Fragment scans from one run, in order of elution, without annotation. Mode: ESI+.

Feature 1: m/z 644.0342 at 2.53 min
mz,intensity
641.0035,100
641.5112,89
602.0207,70
441.1161,53
584.9292,45
482.1734,44
295.0407,42
310.9977,42
538.0137,42
420.9903,40

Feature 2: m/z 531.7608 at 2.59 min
mz,intensity
279.1358,100
416.1497,11
280.1309,11
427.1738,7
221.1202,7
472.1987,7
302.1204,6
215.1367,6
406.1674,6
239.0673,6

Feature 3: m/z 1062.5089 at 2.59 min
mz,intensity
1062.5161,100
784.3866,71
685.3087,55
416.1440,31
279.1358,27
785.3920,25
472.2000,24
586.2447,21
756.3837,21
668.2911,18

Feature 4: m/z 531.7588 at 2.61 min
mz,intensity
279.1319,100
280.1403,24
416.1419,11
428.1499,7
199.1430,7
166.0928,7
472.2009,6
302.1165,5
327.1273,5
280.9661,5

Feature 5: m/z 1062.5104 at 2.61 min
mz,intensity
1062.5078,100
784.3947,71
685.3163,34
586.2454,30
668.2877,26
669.2935,26
286.1423,24
373.1324,23
187.0671,23
785.3961,22

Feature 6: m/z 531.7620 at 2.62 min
mz,intensity
279.1347,100
435.3201,22
280.1340,19
428.1681,12
512.0076,12
140.9903,12
355.1572,12
171.1037,12
399.1183,11
259.0531,10

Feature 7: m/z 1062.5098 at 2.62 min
mz,intensity
1062.5073,100
784.3823,81
685.3318,67
756.3938,40
569.2700,35
668.2802,34
286.1310,32
472.1966,32
640.3328,32
499.2456,29

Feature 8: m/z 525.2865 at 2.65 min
mz,intensity
525.2897,100
295.1702,39
136.0736,16
230.1237,11
392.1783,11
214.1560,10
504.9160,9
201.1214,8
284.9613,8
492.2048,7

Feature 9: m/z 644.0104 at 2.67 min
mz,intensity
644.0135,100
641.0018,13
620.3272,9
262.0592,8
318.1000,7
602.0172,7
475.4599,6
498.6867,6
596.6837,6
193.0292,6

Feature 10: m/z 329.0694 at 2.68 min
mz,intensity
329.0690,100
187.0273,22
149.0592,16
307.0066,14
229.0424,13
81.0745,10
281.1252,10
185.0182,10
146.0126,10
300.1936,9

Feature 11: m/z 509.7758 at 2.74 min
mz,intensity
187.1074,100
507.2541,12
86.0959,10
416.7212,9
456.1729,9
465.2470,7
279.1763,7
325.3887,7
258.9561,7
300.1931,7

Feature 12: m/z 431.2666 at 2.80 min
mz,intensity
431.2724,100
307.1856,42
180.0983,13
132.0960,10
272.8799,10
147.0947,10
159.0641,10
160.1311,9
408.0555,8
413.3358,8

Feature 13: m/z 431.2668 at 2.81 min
mz,intensity
431.2636,100
307.1873,38
187.1067,22
207.1155,15
354.2017,14
193.0962,13
429.1454,13
429.2147,12
308.1958,12
161.1111,12

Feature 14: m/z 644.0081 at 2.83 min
mz,intensity
644.0097,100
602.0259,20
414.9142,10
129.1026,9
544.5660,7
96.0434,7
460.1962,7
452.9258,7
509.0629,7
381.0582,7

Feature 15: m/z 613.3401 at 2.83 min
mz,intensity
613.3371,100
476.3081,10
431.2118,9
214.0815,9
563.4568,8
611.3673,8
207.1126,8
440.0526,8
449.0705,8
329.1494,7

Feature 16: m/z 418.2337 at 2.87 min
mz,intensity
418.2326,100
294.1556,53
293.1495,18
295.1583,9
193.0965,9
416.2080,5
294.1195,5
276.1497,4
176.0713,4
167.0973,3

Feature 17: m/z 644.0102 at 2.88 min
mz,intensity
644.0096,100
641.0121,12
203.0487,12
337.1042,11
502.1675,9
582.7500,9
187.1089,8
602.0016,8
641.5240,8
427.7918,7

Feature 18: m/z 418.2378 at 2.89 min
mz,intensity
418.2338,100
294.1577,46
293.1485,9
193.0983,7
295.1614,7
416.2190,5
207.1106,2
275.1355,2
194.1029,2
277.1521,2

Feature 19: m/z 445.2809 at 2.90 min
mz,intensity
445.2823,100
321.2037,26
207.1111,8
216.1370,6
322.2069,6
136.0743,6
86.0951,6
235.1405,6
320.2025,6
443.2559,6

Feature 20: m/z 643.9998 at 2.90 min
mz,intensity
644.0091,100
640.9948,27
575.6874,14
427.2812,12
341.1286,11
544.5499,11
336.2171,10
361.1996,10
412.2417,10
642.3160,10

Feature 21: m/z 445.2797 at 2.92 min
mz,intensity
445.2809,100
321.2049,28
180.1031,12
221.1283,8
149.1061,8
443.3251,6
163.1249,5
320.1990,5
379.8904,5
222.1302,4

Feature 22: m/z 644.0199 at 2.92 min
mz,intensity
641.0114,100
602.0313,99
136.0797,62
169.1039,60
528.3016,49
450.5201,46
542.2124,46
564.3564,46
378.1646,44
468.7984,44

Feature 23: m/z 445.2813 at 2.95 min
mz,intensity
445.2809,100
321.2055,31
303.1736,19
180.1045,12
195.1086,12
320.2025,11
263.1434,10
159.0968,9
227.1670,9
198.9587,8

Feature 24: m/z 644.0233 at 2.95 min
mz,intensity
602.0297,100
641.0045,61
529.0788,35
641.5137,34
157.0957,32
384.0005,31
440.0966,31
513.1633,30
597.6966,29
159.0909,28

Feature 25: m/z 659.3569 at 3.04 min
mz,intensity
229.1536,100
659.3621,85
228.0968,55
157.0620,46
175.0733,34
355.2696,30
147.0752,24
383.1894,21
618.2644,21
608.3235,20

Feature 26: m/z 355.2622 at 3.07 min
mz,intensity
355.2595,100
199.1821,21
207.1391,15
337.2532,15
91.0549,11
193.0850,11
134.0249,10
120.0806,10
270.9245,10
85.0891,10

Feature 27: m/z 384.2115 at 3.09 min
mz,intensity
259.1292,100
384.2066,41
260.1246,41
170.0967,20
261.1409,17
89.0578,17
382.1761,16
186.1023,15
201.2212,14
201.1105,12

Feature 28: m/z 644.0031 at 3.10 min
mz,intensity
644.0040,100
641.0021,17
641.5112,17
642.3322,14
632.8036,13
550.8640,12
499.1204,12
602.0341,11
459.9870,10
379.0562,9

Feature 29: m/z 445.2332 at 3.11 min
mz,intensity
445.2308,100
250.1433,56
137.0592,40
267.1671,36
268.1739,9
138.0630,7
180.1018,7
303.1678,6
179.0711,5
251.1438,4

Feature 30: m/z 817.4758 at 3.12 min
mz,intensity
467.2143,100
468.2186,30
817.4763,19
371.1631,17
183.1500,15
660.3527,8
537.3193,6
372.1510,6
467.1616,6
468.1690,6

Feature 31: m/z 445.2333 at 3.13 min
mz,intensity
445.2297,100
250.1434,71
267.1689,50
137.0599,45
251.1440,20
179.0730,9
138.0611,7
268.1758,6
145.1297,5
252.1509,5

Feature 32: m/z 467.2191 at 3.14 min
mz,intensity
86.0969,100
150.0123,45
277.1265,41
318.0834,40
386.0133,40
436.7309,40
176.0899,38
465.2426,38
179.0364,37
252.1805,37

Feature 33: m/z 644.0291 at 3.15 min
mz,intensity
641.0111,100
623.0328,97
335.1728,95
342.0338,95
439.1008,92
192.1071,87
336.0372,87
424.2750,87
257.1342,84
455.9904,84

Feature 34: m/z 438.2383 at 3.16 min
mz,intensity
438.2392,100
314.1647,94
378.0968,48
207.1101,34
404.2190,19
195.1108,16
191.0867,14
361.1981,13
198.0674,13
213.0351,13

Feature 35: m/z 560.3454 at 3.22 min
mz,intensity
187.1071,100
261.1578,19
374.2412,16
560.3529,14
120.0825,7
187.0616,6
188.1098,6
156.0749,6
233.1679,5
187.0125,5

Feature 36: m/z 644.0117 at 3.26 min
mz,intensity
644.0071,100
640.9962,25
602.0353,14
641.2513,9
150.0638,9
507.5240,8
339.0521,8
377.0133,8
285.1108,7
339.1472,7

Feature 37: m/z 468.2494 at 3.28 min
mz,intensity
344.1739,100
468.2523,78
345.1734,14
285.1541,14
466.2468,14
343.1645,11
278.0671,10
286.1561,10
140.0644,9
359.0194,9

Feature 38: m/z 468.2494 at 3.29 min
mz,intensity
344.1736,100
468.2503,75
345.1731,35
285.1594,31
225.1436,13
211.1267,10
343.1712,10
270.1281,9
212.1347,9
136.0047,8

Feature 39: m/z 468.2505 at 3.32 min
mz,intensity
468.2505,100
344.1711,70
285.1580,25
343.1651,14
269.1273,12
345.1771,11
465.2112,11
271.1480,8
212.1249,7
299.1773,7

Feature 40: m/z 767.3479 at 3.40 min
mz,intensity
519.1929,100
767.3493,98
520.1959,23
164.0675,15
542.5126,12
765.3303,12
643.2665,11
541.2864,11
385.0287,11
501.1946,11

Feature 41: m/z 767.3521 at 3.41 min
mz,intensity
519.1963,100
767.3542,60
520.2065,32
765.3300,17
521.2153,14
343.1646,14
125.0984,13
642.2527,13
376.1252,11
412.2234,11

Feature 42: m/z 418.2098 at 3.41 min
mz,intensity
294.1356,100
418.2114,84
295.1374,65
416.2891,18
220.1225,14
249.1189,14
222.1126,13
180.0992,13
162.9149,11
185.0973,11

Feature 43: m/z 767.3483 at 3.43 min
mz,intensity
767.3547,100
519.1971,84
343.1734,37
520.2014,24
765.3537,17
602.0130,14
591.2454,12
339.1420,11
622.1880,11
342.9132,11

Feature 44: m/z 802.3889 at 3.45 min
mz,intensity
802.3837,100
529.2767,46
256.1450,34
412.2029,16
512.2516,14
125.0693,13
159.0894,12
539.7086,12
477.9927,12
284.1355,11

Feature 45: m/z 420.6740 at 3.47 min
mz,intensity
294.1355,100
420.6736,56
418.2125,44
235.1205,33
295.1395,26
249.1385,26
234.1180,15
379.4684,14
220.1001,12
376.9048,12

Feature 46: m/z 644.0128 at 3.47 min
mz,intensity
644.0109,100
602.0247,17
641.0005,10
641.4193,8
335.2003,7
352.1473,7
641.5000,6
498.7535,6
494.2636,6
619.1271,6

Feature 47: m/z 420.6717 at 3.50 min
mz,intensity
420.6721,100
294.1360,32
130.0639,16
180.0989,13
418.2249,13
380.1566,12
170.0638,12
307.1407,11
290.6788,10
127.1158,10

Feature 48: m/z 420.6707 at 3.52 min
mz,intensity
420.6751,100
130.0623,30
294.1346,22
371.1340,17
418.2086,13
145.0777,13
397.1316,13
400.1750,13
340.6731,13
407.1873,12

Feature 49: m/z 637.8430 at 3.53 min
mz,intensity
229.1533,100
583.3102,21
341.2200,15
230.1560,14
545.3210,14
355.1546,14
546.3129,11
186.0838,11
584.3121,10
185.1637,8

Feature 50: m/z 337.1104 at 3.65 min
mz,intensity
337.1060,100
324.1404,13
125.0843,5
325.1405,5
210.0632,4
305.0981,3
110.0616,3
243.1747,3
164.0393,3
195.0147,3

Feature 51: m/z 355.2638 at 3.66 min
mz,intensity
355.2608,100
353.2500,25
133.0984,19
251.1699,15
295.1579,15
124.0730,14
173.1302,13
185.1306,13
81.0706,13
188.1555,13

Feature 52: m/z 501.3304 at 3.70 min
mz,intensity
499.3557,100
215.1403,41
259.1967,26
369.0107,22
243.1286,19
286.1303,17
99.9869,15
462.2482,14
481.3280,14
153.0494,14

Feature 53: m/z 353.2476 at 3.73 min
mz,intensity
353.2470,100
157.1039,17
145.0979,15
245.1584,11
342.6949,11
124.0744,11
303.1825,9
176.0796,7
267.8439,7
293.1581,7

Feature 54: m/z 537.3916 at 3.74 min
mz,intensity
537.3867,100
484.3011,22
337.2522,18
503.3141,16
483.3510,15
130.0488,13
519.3873,13
441.2983,13
257.1859,12
338.2603,11

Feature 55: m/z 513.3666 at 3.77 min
mz,intensity
513.3685,100
462.2725,22
337.2612,9
413.2635,8
498.2812,6
120.0652,6
148.1145,6
81.0718,6
255.2169,6
209.1362,5

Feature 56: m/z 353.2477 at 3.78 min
mz,intensity
353.2487,100
157.1026,12
124.0781,10
145.1025,9
81.0692,6
197.1330,6
199.1512,6
211.1444,5
131.0823,5
159.1196,5

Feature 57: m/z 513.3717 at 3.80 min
mz,intensity
513.3669,100
462.2713,30
126.0229,12
337.2516,9
480.2701,8
413.2661,7
295.2429,6
175.1527,6
155.0132,5
209.1346,5

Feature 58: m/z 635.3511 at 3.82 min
mz,intensity
387.1918,100
511.2661,48
635.3516,44
358.1565,26
299.1266,24
510.2496,22
135.0697,19
465.2190,19
406.2125,18
464.2176,17

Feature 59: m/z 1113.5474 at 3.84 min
mz,intensity
1113.5548,100
347.0881,21
523.1341,20
461.1263,13
705.2852,12
791.1068,12
524.1277,11
322.1994,9
747.0733,9
156.0779,8

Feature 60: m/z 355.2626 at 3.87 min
mz,intensity
355.2617,100
159.1200,14
133.0992,10
273.1848,9
144.0921,9
173.1290,9
183.1189,9
213.1578,8
353.2243,8
145.1010,7

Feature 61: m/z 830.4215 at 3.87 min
mz,intensity
830.4203,100
557.3058,54
284.1357,42
256.1445,34
274.1751,24
412.2059,24
718.3058,18
559.3168,14
494.7337,13
380.1669,12

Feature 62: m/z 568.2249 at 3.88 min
mz,intensity
545.2078,100
429.2302,41
411.2190,38
447.2390,35
527.1929,29
563.2223,28
430.2314,26
409.2022,20
546.2066,20
412.2184,19

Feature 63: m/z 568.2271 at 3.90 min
mz,intensity
545.2093,100
527.2079,39
429.2300,37
411.2196,32
447.2312,31
546.2013,24
412.2318,23
86.0977,13
355.2632,13
393.2195,13

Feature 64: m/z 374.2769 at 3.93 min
mz,intensity
355.2626,100
356.2660,26
374.2789,9
213.1639,8
145.1008,6
159.1156,6
133.1022,6
245.1530,6
337.2547,5
357.2693,5

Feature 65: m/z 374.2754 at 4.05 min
mz,intensity
355.2628,100
374.2747,37
159.1143,23
356.2656,23
247.1667,18
213.1640,17
261.1845,14
119.0848,14
337.2484,12
145.1025,9

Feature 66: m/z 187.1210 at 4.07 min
mz,intensity
187.1203,100
136.9531,11
99.9886,9
127.0950,9
181.9397,9
165.9904,8
176.0199,8
180.9825,8
169.0718,8
170.9663,8

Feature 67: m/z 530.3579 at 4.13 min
mz,intensity
530.3639,100
156.0738,41
512.3458,30
417.3340,20
110.0739,20
159.1173,19
528.3064,19
479.2867,16
494.3312,13
399.3211,12

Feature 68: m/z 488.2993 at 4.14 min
mz,intensity
488.2952,100
470.2863,9
415.3235,9
413.2684,8
355.2656,8
187.1449,7
414.2672,7
138.0953,6
456.2266,6
134.1033,6

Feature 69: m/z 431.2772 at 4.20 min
mz,intensity
431.2760,100
429.2634,70
414.3351,18
355.2639,17
379.2994,16
397.3156,16
183.1170,15
225.1620,13
398.3122,13
413.2888,13

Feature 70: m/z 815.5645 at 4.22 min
mz,intensity
353.2471,100
389.2686,62
371.2584,48
335.2373,28
354.2513,25
390.2722,19
271.1706,19
813.5519,19
355.2596,17
245.1523,14

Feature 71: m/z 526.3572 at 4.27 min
mz,intensity
526.3606,100
199.1432,12
253.1628,11
315.1659,10
131.0137,10
468.2497,10
456.3145,9
524.2917,9
427.2747,9
464.1707,9

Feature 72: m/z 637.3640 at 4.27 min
mz,intensity
222.1117,100
347.1968,75
180.1041,28
206.1185,23
223.1158,19
348.2031,18
204.0992,13
492.2603,12
207.1182,11
124.0773,10

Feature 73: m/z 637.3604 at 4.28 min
mz,intensity
347.1950,100
222.1121,92
180.1038,25
223.1178,25
206.1165,24
344.1723,11
348.1965,11
520.3480,9
166.0876,8
367.1584,8

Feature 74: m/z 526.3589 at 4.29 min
mz,intensity
526.3572,100
341.3048,25
474.3053,15
456.3070,14
131.0830,13
455.2979,12
183.0792,12
158.1029,10
429.2608,10
521.8575,10

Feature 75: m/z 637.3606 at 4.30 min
mz,intensity
222.1128,100
347.1962,85
348.2000,27
468.2591,21
206.1212,17
344.1742,15
180.1014,13
512.2701,13
223.1164,11
345.1816,11

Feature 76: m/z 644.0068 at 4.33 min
mz,intensity
644.0089,100
617.9594,13
641.0108,11
439.1580,10
225.0210,10
119.0844,9
529.2347,9
122.1034,9
210.1045,9
605.2702,9

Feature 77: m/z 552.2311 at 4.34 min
mz,intensity
529.2126,100
413.2366,58
511.2035,40
530.2115,34
493.1942,30
395.2258,28
431.2467,25
512.2147,19
531.2097,12
494.1854,10

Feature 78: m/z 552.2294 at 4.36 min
mz,intensity
529.2135,100
413.2343,44
431.2481,32
530.2188,31
511.2051,26
493.1974,23
395.2237,19
512.2067,11
494.1958,10
414.2419,8

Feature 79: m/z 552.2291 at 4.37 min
mz,intensity
529.2156,100
413.2376,41
511.2035,30
530.2192,30
431.2489,17
395.2260,17
493.1939,16
414.2379,16
531.2149,10
512.2072,10

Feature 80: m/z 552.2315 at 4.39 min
mz,intensity
529.2137,100
413.2372,43
511.2036,28
530.2205,28
493.1919,20
395.2267,19
431.2481,19
414.2386,14
531.2145,12
547.2203,10

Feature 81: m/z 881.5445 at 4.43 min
mz,intensity
373.2736,100
355.2611,95
409.2977,63
357.2781,34
374.2815,33
356.2657,23
410.3048,21
391.2897,19
358.2838,14
375.2879,12

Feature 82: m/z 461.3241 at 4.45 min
mz,intensity
461.3235,100
409.2690,9
173.1326,8
163.1516,6
441.2637,6
272.1231,6
453.8056,5
458.7986,5
363.2673,5
459.2509,5

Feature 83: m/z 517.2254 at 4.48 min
mz,intensity
142.9390,100
517.2241,61
401.3438,24
383.3315,18
515.3325,13
162.1082,10
130.0840,9
498.2747,8
482.8802,8
215.1596,8

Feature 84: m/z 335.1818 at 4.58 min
mz,intensity
335.1821,100
322.1355,7
287.1158,7
262.1206,6
255.3067,6
92.0568,5
324.1300,5
319.8979,5
124.0711,5
123.1152,5

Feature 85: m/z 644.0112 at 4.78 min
mz,intensity
644.0087,100
492.6654,15
188.0714,12
170.1459,11
502.1529,10
215.1458,10
258.2669,10
608.7088,10
603.0284,9
453.2459,9

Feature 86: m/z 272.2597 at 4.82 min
mz,intensity
254.2486,100
255.2519,23
272.2568,16
240.1555,15
248.1583,13
249.1612,12
236.2376,11
262.1522,9
224.2334,9
235.1465,9

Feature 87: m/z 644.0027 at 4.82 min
mz,intensity
644.0110,100
582.0070,16
537.2195,13
134.9329,12
291.0975,12
133.0962,11
422.3077,11
431.2552,11
585.0010,11
621.2640,11

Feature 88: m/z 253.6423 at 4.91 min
mz,intensity
236.2358,100
233.1355,87
219.1328,51
234.1413,49
237.2365,48
224.2375,45
245.8295,43
129.0787,40
210.9310,29
231.1333,27

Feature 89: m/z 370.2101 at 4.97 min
mz,intensity
368.2719,100
368.1949,94
349.0067,86
355.2615,86
309.2539,75
212.9160,72
145.0969,56
352.1031,56
132.0109,55
187.1512,55

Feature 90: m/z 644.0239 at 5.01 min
mz,intensity
246.9341,100
317.0611,98
469.1744,98
449.2004,93
563.8270,88
155.0162,86
123.1241,84
567.9645,84
605.0436,84
337.0966,79

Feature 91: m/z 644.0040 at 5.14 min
mz,intensity
644.0133,100
594.8243,14
640.9990,11
167.1080,10
343.1642,10
356.9110,9
253.0822,9
560.9174,9
416.4792,8
86.0988,8

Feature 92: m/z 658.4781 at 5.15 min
mz,intensity
117.0907,100
175.1322,60
233.1777,32
176.1389,24
86.0989,19
99.0811,14
291.2213,13
100.1003,13
528.0087,12
184.0332,12

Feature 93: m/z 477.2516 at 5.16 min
mz,intensity
449.2556,100
450.2593,31
413.2385,27
432.2524,22
431.2487,22
467.2624,13
468.2724,13
414.2461,13
451.2689,12
477.2474,12

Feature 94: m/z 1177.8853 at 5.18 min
mz,intensity
357.2786,100
358.2821,27
785.5929,26
786.5964,13
375.2889,9
787.5993,4
339.2658,3
359.2841,3
376.2933,3
275.1998,3

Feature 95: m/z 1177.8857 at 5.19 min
mz,intensity
357.2786,100
785.5934,34
358.2826,23
786.5960,18
375.2896,10
787.5989,4
339.2690,4
359.2851,4
376.2943,3
247.1674,2

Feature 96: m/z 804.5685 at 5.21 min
mz,intensity
415.2842,100
433.2914,35
416.2831,24
357.2790,23
449.2635,10
434.2948,10
358.2789,6
769.5616,5
215.1480,5
511.2771,5

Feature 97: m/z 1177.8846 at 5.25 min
mz,intensity
357.2787,100
785.5932,38
358.2817,27
786.5964,20
375.2885,14
339.2684,6
787.6010,6
359.2838,3
376.2917,3
215.1792,2

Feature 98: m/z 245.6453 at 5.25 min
mz,intensity
234.1383,100
225.1329,38
216.1247,25
237.1395,19
243.1507,14
190.1043,13
187.1448,11
185.0923,10
94.0770,9
135.0964,8

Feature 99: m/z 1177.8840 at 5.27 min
mz,intensity
357.2787,100
785.5932,47
786.5957,26
358.2823,25
375.2893,13
787.6006,7
339.2684,6
376.2933,4
359.2866,3
195.1375,2

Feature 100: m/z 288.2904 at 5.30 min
mz,intensity
270.2774,100
288.2872,85
240.2652,17
226.2477,13
241.2709,11
250.2517,9
83.0877,9
83.0500,9
241.9622,9
211.0464,8

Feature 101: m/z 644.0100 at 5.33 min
mz,intensity
644.0101,100
265.0006,14
330.0954,12
607.7506,12
263.1160,11
433.7248,10
135.0047,9
641.0471,9
209.0841,9
243.1758,9

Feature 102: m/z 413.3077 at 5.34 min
mz,intensity
397.3110,100
395.2931,81
413.3071,56
199.1486,31
396.2995,26
398.3215,22
213.1592,18
235.1700,16
227.1810,16
133.0990,15

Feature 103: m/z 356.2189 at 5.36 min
mz,intensity
243.2120,100
159.1192,96
181.1180,92
247.1726,83
221.1504,73
109.1008,71
215.1773,68
207.1685,59
339.2703,59
121.1001,58

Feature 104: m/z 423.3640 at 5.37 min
mz,intensity
423.3618,100
163.1470,19
133.1021,16
95.0813,16
255.2119,15
217.1957,15
203.1801,13
189.1574,12
187.1476,11
173.1379,11

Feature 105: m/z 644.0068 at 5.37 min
mz,intensity
644.0090,100
519.2468,13
317.0620,12
140.0698,11
479.1400,10
154.0452,10
242.9562,10
260.0969,10
236.9284,9
357.2597,9

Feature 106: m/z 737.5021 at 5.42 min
mz,intensity
737.5029,100
735.4407,2
626.5164,2
532.1927,2
674.2806,1
668.4547,1
590.0035,1
611.2982,1
680.5029,1
117.0916,1

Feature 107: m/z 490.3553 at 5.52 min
mz,intensity
490.3547,100
419.1854,22
85.0312,21
128.0596,16
186.9874,13
487.3164,12
102.0565,12
444.8936,11
199.0146,11
488.3255,11

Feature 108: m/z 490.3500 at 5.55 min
mz,intensity
490.3547,100
85.0271,26
437.1934,19
488.3439,14
142.0312,14
143.0111,11
442.2057,11
223.1050,11
184.0703,10
130.0641,10

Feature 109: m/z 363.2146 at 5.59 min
mz,intensity
363.2122,100
339.2205,7
299.2477,6
314.2483,6
90.9778,6
290.0437,6
229.1129,5
90.9586,5
235.9768,5
95.0141,5

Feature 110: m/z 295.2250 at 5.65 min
mz,intensity
295.2222,100
219.2128,15
255.2250,15
268.9441,11
285.9220,11
85.0288,8
143.0995,8
157.1549,8
279.2353,8
208.1317,7

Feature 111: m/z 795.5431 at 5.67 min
mz,intensity
795.5441,100
184.0761,3
149.0514,2
549.1205,2
311.1796,2
791.5881,2
788.7368,2
343.0200,2
431.3336,2
493.3488,2

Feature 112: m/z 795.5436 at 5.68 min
mz,intensity
795.5477,100
184.0710,3
791.6213,2
142.9395,2
247.9753,2
427.1652,2
516.9011,2
609.3063,2
151.0102,2
339.3130,2

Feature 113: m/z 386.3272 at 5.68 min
mz,intensity
386.3292,100
85.0293,19
384.3152,17
283.2389,10
325.2454,10
327.2517,9
367.3401,7
161.1318,7
147.1147,6
360.2098,6

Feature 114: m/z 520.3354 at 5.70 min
mz,intensity
184.0710,100
520.3365,33
185.0788,24
392.1419,15
477.0305,15
327.2246,12
412.3335,12
488.0332,10
501.2605,10
200.9177,9

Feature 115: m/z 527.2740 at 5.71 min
mz,intensity
142.9393,100
341.3022,44
155.0094,17
144.9398,17
327.0479,16
525.3592,15
479.1895,14
524.3842,14
492.2433,14
527.2789,12

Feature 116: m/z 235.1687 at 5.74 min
mz,intensity
235.1679,100
179.1028,16
79.0487,11
81.0720,10
135.1206,10
220.1259,9
225.1368,9
228.2443,9
116.0089,9
177.0274,7

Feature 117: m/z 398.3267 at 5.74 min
mz,intensity
398.3241,100
85.0299,21
396.3254,16
144.1012,15
133.0787,12
141.1127,12
254.8722,12
74.9368,11
147.0792,11
185.0795,11

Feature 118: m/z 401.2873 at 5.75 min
mz,intensity
401.2879,100
399.3319,14
149.0983,7
133.9691,6
399.2578,5
367.0078,4
381.3212,4
388.0064,4
252.9527,4
275.0865,4

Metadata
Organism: Homo sapiens
MS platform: impact
Study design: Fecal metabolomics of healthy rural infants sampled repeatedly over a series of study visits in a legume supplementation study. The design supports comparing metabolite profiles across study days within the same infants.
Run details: time: day 2; method: C18 reverse phase, ESI positive, Maxis Impact HD; clinical group: healthy; extract: ethanol-water (9:1); material: feces
Title: Malawi Legume Study
Tags: Stool, metabolomics
